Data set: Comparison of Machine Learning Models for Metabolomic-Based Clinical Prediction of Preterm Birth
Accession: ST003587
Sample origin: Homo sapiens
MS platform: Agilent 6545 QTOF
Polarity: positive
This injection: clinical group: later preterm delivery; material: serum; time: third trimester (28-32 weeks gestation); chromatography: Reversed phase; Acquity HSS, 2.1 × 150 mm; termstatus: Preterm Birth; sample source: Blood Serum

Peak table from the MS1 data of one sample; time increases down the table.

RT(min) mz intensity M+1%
6.54 314.231 1.1e3 -
6.54 107.085 8.0e2 -
6.56 432.255 1.9e3 -
6.56 287.182 7.4e2 -
6.56 124.551 5.2e2 -
6.56 441.255 8.4e2 -
6.57 297.129 5.6e2 -
6.57 291.119 5.3e2 -
6.57 463.269 7.4e2 -
6.57 123.080 6.3e2 -
6.58 121.088 1.6e3 -
6.58 267.120 1.0e3 -
6.58 219.099 9.0e2 -
6.59 122.096 9.4e2 -
6.59 205.122 5.6e2 -
6.60 144.138 2.9e3 -
6.60 263.125 2.3e3 -
6.60 339.177 6.9e2 -
6.61 295.151 3.2e3 14
6.61 208.133 8.0e2 -
6.61 193.120 2.5e3 -
6.61 132.004 1.8e3 -
6.62 387.234 2.0e3 20
6.62 285.165 1.2e3 -
6.62 170.575 5.8e2 -
6.63 261.169 7.3e2 -
6.63 243.158 1.2e3 -
6.63 305.134 9.8e2 -
6.63 328.180 5.1e2 -
6.64 263.161 3.7e3 17
6.64 156.138 6.0e2 -
6.64 214.143 1.9e3 -
6.64 331.208 1.5e3 -
6.64 329.192 5.3e2 -
6.67 285.130 7.0e2 -
6.68 401.167 2.7e3 20
6.68 142.562 2.3e3 -
6.68 227.125 2.1e3 -
6.68 289.095 1.3e3 -
6.68 109.101 1.6e3 -
6.68 131.001 9.7e2 -
6.68 331.150 8.7e2 -
6.68 306.085 6.7e2 -
6.69 311.145 7.2e2 -
6.70 327.176 3.4e3 -
6.70 653.406 3.2e3 28
6.70 170.154 9.0e2 -
6.71 119.086 6.7e2 -
6.72 375.234 1.9e3 19
6.73 697.433 1.8e3 32
6.73 271.114 3.6e3 12
6.74 360.211 1.9e3 38
6.74 238.143 6.6e2 -
6.75 382.725 9.4e2 -
6.75 122.964 6.6e2 -
6.75 253.177 6.4e2 -
6.75 208.133 7.4e2 -
6.75 301.161 7.0e2 -
6.76 741.458 9.5e2 40
6.77 253.140 1.5e3 -
6.77 275.088 8.3e2 -
6.78 269.171 1.3e3 -
6.78 177.089 1.0e3 -
6.78 404.738 9.2e2 -
6.78 261.109 8.5e2 -
6.78 297.130 7.1e2 -
6.79 237.109 3.1e3 11
6.79 404.237 2.4e3 16
6.79 334.236 2.0e3 16
6.79 226.973 1.3e3 -
6.79 419.260 1.2e3 -
6.80 382.224 2.2e3 -
6.80 193.119 2.2e3 -
6.80 123.080 1.1e3 -
6.80 257.171 1.0e3 -
6.80 112.059 6.9e2 -
6.80 241.151 5.4e2 -
6.80 183.101 9.3e2 -
6.80 785.484 6.0e2 -
6.81 267.120 7.4e2 -
6.82 217.081 8.4e2 -
6.82 231.099 7.9e2 -
6.83 126.549 9.0e2 -
6.83 339.176 5.5e2 -
6.83 210.146 3.5e3 12
6.83 426.250 2.0e3 -
6.83 188.164 1.1e3 -
6.85 463.286 8.3e2 -
6.85 345.187 5.5e2 -
6.85 623.359 5.2e2 -
6.85 426.752 8.6e2 -
6.85 219.174 7.0e2 -
6.85 585.269 6.6e2 -
6.86 448.263 1.5e3 50
6.86 277.140 9.1e2 -
6.86 470.778 6.0e2 -
6.87 171.117 5.7e2 -
6.88 470.276 1.3e3 -
6.89 264.157 2.5e3 -
6.89 389.213 8.8e2 -
